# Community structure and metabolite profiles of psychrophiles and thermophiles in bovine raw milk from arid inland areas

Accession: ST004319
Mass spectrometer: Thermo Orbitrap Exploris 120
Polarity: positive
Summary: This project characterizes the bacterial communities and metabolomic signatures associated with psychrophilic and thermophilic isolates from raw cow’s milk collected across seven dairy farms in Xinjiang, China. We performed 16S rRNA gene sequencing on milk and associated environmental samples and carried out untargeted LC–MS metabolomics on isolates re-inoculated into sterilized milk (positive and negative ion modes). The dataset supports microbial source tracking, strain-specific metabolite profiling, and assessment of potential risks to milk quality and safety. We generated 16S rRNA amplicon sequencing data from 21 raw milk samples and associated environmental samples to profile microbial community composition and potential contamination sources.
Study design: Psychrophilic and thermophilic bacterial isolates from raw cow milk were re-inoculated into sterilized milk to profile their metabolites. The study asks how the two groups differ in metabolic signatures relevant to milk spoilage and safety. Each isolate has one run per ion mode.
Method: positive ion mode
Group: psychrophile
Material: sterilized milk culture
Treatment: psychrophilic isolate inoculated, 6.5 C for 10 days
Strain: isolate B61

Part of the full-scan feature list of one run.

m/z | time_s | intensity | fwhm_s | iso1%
125.964 | 12 | 1.3e5 | 8 | -
172.997 | 12 | 1.0e5 | 12 | -
170.470 | 12 | 7.2e4 | 7 | -
292.877 | 12 | 5.6e4 | 9 | -
275.900 | 12 | 4.3e4 | 12 | -
258.405 | 12 | 4.1e4 | 6 | -
112.520 | 13 | 2.1e5 | 2 | -
111.985 | 13 | 1.3e5 | 22 | -
246.371 | 13 | 6.8e4 | 8 | -
175.977 | 13 | 5.9e4 | 23 | -
113.967 | 13 | 5.3e4 | 2 | -
178.977 | 13 | 4.1e4 | 10 | -
157.976 | 13 | 6.7e4 | 3 | -
250.914 | 13 | 4.6e4 | 11 | -
252.886 | 13 | 6.5e4 | 7 | -
278.897 | 14 | 3.3e5 | 21 | -
259.402 | 14 | 1.2e5 | 10 | -
197.993 | 14 | 1.1e5 | 23 | -
353.834 | 14 | 7.1e4 | 3 | -
285.911 | 14 | 6.8e4 | 16 | -
108.518 | 14 | 6.0e4 | 14 | -
187.956 | 14 | 4.6e4 | 2 | -
128.971 | 14 | 1.9e5 | 28 | -
112.520 | 14 | 1.8e5 | 1 | -
260.895 | 14 | 8.1e4 | 16 | -
235.871 | 14 | 5.7e4 | 18 | -
117.935 | 14 | 2.5e5 | 12 | -
292.376 | 14 | 2.0e5 | 15 | -
187.960 | 14 | 1.8e5 | 29 | -
301.889 | 14 | 1.1e5 | 21 | -
194.983 | 14 | 1.1e5 | 22 | -
294.863 | 14 | 4.7e4 | 14 | -
251.914 | 14 | 4.2e4 | 11 | -
261.895 | 14 | 1.7e5 | 22 | -
255.376 | 14 | 1.5e5 | 14 | -
273.894 | 14 | 1.1e5 | 15 | -
140.976 | 14 | 4.9e4 | 12 | -
570.714 | 14 | 4.7e4 | 16 | -
389.815 | 14 | 4.5e4 | 12 | -
170.989 | 14 | 4.1e4 | 5 | -
101.010 | 15 | 1.2e5 | 11 | -
270.887 | 15 | 1.1e5 | 17 | -
135.992 | 15 | 7.7e4 | 17 | -
257.900 | 15 | 7.2e4 | 25 | -
149.981 | 15 | 6.3e4 | 21 | -
174.977 | 15 | 2.0e5 | 24 | -
274.902 | 15 | 7.6e4 | 25 | -
208.420 | 15 | 5.2e4 | 12 | -
126.956 | 15 | 4.1e4 | 20 | -
236.939 | 15 | 1.7e5 | 26 | -
196.994 | 15 | 4.2e4 | 7 | -
232.980 | 16 | 5.2e4 | 13 | -
399.839 | 16 | 4.3e4 | 5 | -
254.950 | 16 | 7.8e4 | 22 | -
115.972 | 16 | 5.7e4 | 8 | -
256.916 | 16 | 5.0e4 | 16 | -
280.916 | 16 | 1.0e5 | 21 | -
259.887 | 16 | 9.6e4 | 16 | -
275.889 | 17 | 4.6e5 | 23 | -
254.916 | 17 | 6.0e4 | 22 | -
112.520 | 17 | 1.6e5 | 6 | -
243.884 | 17 | 1.2e5 | 16 | -
109.022 | 17 | 1.1e5 | 6 | -
149.978 | 17 | 5.9e4 | 17 | -
189.009 | 17 | 5.3e4 | 21 | -
113.017 | 17 | 3.0e5 | 7 | -
253.908 | 17 | 1.3e5 | 19 | -
217.425 | 17 | 4.7e4 | 8 | -
112.956 | 17 | 4.5e4 | 23 | -
101.012 | 18 | 1.7e5 | 2 | -
146.962 | 18 | 1.6e5 | 28 | -
260.886 | 18 | 4.8e4 | 16 | -
425.764 | 18 | 4.1e4 | 15 | -
263.891 | 18 | 6.7e4 | 14 | -
131.970 | 18 | 5.3e4 | 5 | -
242.884 | 19 | 1.0e5 | 19 | -
107.951 | 19 | 7.9e4 | 26 | -
370.836 | 19 | 1.4e5 | 19 | -
376.823 | 19 | 6.0e4 | 4 | -
169.998 | 19 | 1.3e5 | 25 | -
112.976 | 19 | 1.2e5 | 28 | -
135.946 | 20 | 1.8e5 | 30 | -
158.970 | 20 | 1.1e5 | 13 | -
396.087 | 20 | 4.2e4 | 20 | -
159.962 | 20 | 2.6e5 | 31 | -
397.384 | 20 | 4.3e4 | 11 | -
217.004 | 20 | 8.8e4 | 24 | -
101.012 | 21 | 1.7e5 | 4 | -
158.953 | 21 | 1.1e5 | 9 | -
181.951 | 21 | 9.7e4 | 24 | -
263.866 | 21 | 5.6e4 | 14 | -
160.966 | 21 | 1.2e5 | 31 | -
131.968 | 21 | 6.8e4 | 12 | -
184.961 | 21 | 2.6e5 | 31 | -
188.961 | 21 | 4.4e4 | 18 | -
117.960 | 22 | 4.0e5 | 1 | -
256.892 | 22 | 1.0e5 | 20 | -
131.534 | 22 | 4.1e4 | 7 | -
271.874 | 22 | 4.5e4 | 17 | -
117.935 | 23 | 2.5e5 | 20 | -
117.960 | 23 | 4.0e5 | 3 | -
145.930 | 23 | 9.7e4 | 22 | -
112.520 | 23 | 1.0e5 | 4 | -
494.812 | 23 | 1.0e5 | 24 | -
274.093 | 23 | 4.1e4 | 28 | -
286.882 | 24 | 1.0e5 | 22 | -
178.123 | 24 | 5.7e4 | 27 | -
131.970 | 24 | 5.0e4 | 12 | -
131.967 | 25 | 7.1e4 | 11 | -
158.970 | 26 | 1.1e5 | 15 | -
238.928 | 26 | 6.0e4 | 19 | -
310.114 | 26 | 5.1e4 | 28 | -
163.941 | 26 | 2.6e5 | 30 | -
158.953 | 26 | 1.1e5 | 16 | -
281.876 | 26 | 6.6e4 | 28 | -
112.520 | 27 | 7.6e4 | 3 | -
158.970 | 28 | 1.1e5 | 13 | -
293.856 | 28 | 4.9e4 | 23 | -
426.799 | 29 | 4.7e4 | 27 | -
158.955 | 29 | 9.3e4 | 13 | -
324.217 | 29 | 4.3e4 | 13 | -
112.520 | 30 | 6.6e4 | 2 | -
102.013 | 30 | 6.0e4 | 10 | -
125.964 | 30 | 5.3e4 | 1 | -
142.959 | 31 | 4.9e4 | 9 | -
102.013 | 31 | 4.6e4 | 1 | -
125.964 | 32 | 5.9e4 | 4 | -
139.983 | 33 | 4.0e5 | 25 | -
102.013 | 33 | 5.4e4 | 3 | -
158.973 | 34 | 4.7e4 | 11 | -
119.090 | 35 | 4.3e4 | 28 | -
102.013 | 35 | 5.7e4 | 1 | -
138.986 | 35 | 4.5e4 | 19 | -
125.964 | 36 | 7.4e4 | 2 | -
280.163 | 36 | 7.0e4 | 33 | -
128.951 | 37 | 2.6e5 | 2 | -
170.488 | 37 | 1.2e5 | 4 | -
125.964 | 37 | 9.5e4 | 2 | -
125.038 | 38 | 4.2e5 | 1 | -
247.167 | 38 | 4.1e4 | 3 | -
355.865 | 38 | 6.8e4 | 2 | -
184.486 | 38 | 1.1e5 | 7 | -
376.838 | 38 | 4.4e4 | 1 | -
273.943 | 39 | 2.3e5 | 4 | -
235.952 | 39 | 1.9e5 | 5 | -
394.849 | 39 | 1.4e5 | 4 | -
203.007 | 39 | 8.3e4 | 2 | -
303.922 | 39 | 6.5e4 | 2 | -
296.966 | 39 | 2.1e5 | 4 | -
283.026 | 39 | 1.9e5 | 3 | -
300.937 | 39 | 1.6e5 | 4 | -
111.522 | 39 | 1.2e5 | 5 | -
104.030 | 39 | 5.9e4 | 1 | -
273.951 | 39 | 3.2e5 | 3 | -
157.989 | 39 | 3.0e5 | 4 | -
246.945 | 39 | 2.9e5 | 4 | -
337.970 | 39 | 2.2e5 | 3 | -
163.965 | 39 | 2.1e5 | 4 | -
269.011 | 39 | 1.9e5 | 2 | -
258.964 | 39 | 1.8e5 | 4 | -
215.994 | 39 | 1.7e5 | 4 | -
140.056 | 39 | 1.5e5 | 4 | -
119.515 | 39 | 1.4e5 | 3 | -
181.996 | 39 | 1.4e5 | 3 | -
260.935 | 39 | 1.4e5 | 2 | -
140.526 | 39 | 1.3e5 | 3 | -
317.901 | 39 | 1.2e5 | 3 | -
202.971 | 39 | 1.1e5 | 3 | -
338.971 | 39 | 1.0e5 | 2 | -
342.915 | 39 | 9.2e4 | 2 | -
320.909 | 39 | 9.0e4 | 2 | -
105.017 | 39 | 8.2e4 | 3 | -
305.970 | 39 | 7.0e4 | 2 | -
248.966 | 39 | 6.0e4 | 2 | -
114.497 | 39 | 4.8e4 | 4 | -
111.519 | 40 | 4.7e5 | 4 | -
309.975 | 40 | 4.1e5 | 3 | -
139.527 | 40 | 4.0e5 | 3 | -
245.995 | 40 | 3.7e5 | 3 | -
260.011 | 40 | 3.2e5 | 3 | -
340.917 | 40 | 3.0e5 | 3 | -
221.931 | 40 | 2.7e5 | 4 | 18
413.871 | 40 | 2.7e5 | 3 | -
164.067 | 40 | 2.4e5 | 4 | -
287.960 | 40 | 2.3e5 | 3 | -
209.934 | 40 | 2.1e5 | 4 | -
355.980 | 40 | 2.1e5 | 3 | -
142.991 | 40 | 2.0e5 | 4 | -
228.945 | 40 | 2.0e5 | 5 | -
311.972 | 40 | 2.0e5 | 2 | -
120.013 | 40 | 2.0e5 | 3 | -
382.929 | 40 | 1.9e5 | 2 | -
128.520 | 40 | 1.9e5 | 3 | -
277.948 | 40 | 1.7e5 | 3 | -
242.952 | 40 | 1.6e5 | 3 | -
201.974 | 40 | 1.5e5 | 3 | -
278.946 | 40 | 1.5e5 | 2 | -
304.970 | 40 | 1.5e5 | 3 | -
134.973 | 40 | 1.4e5 | 3 | -
339.968 | 40 | 1.3e5 | 2 | -
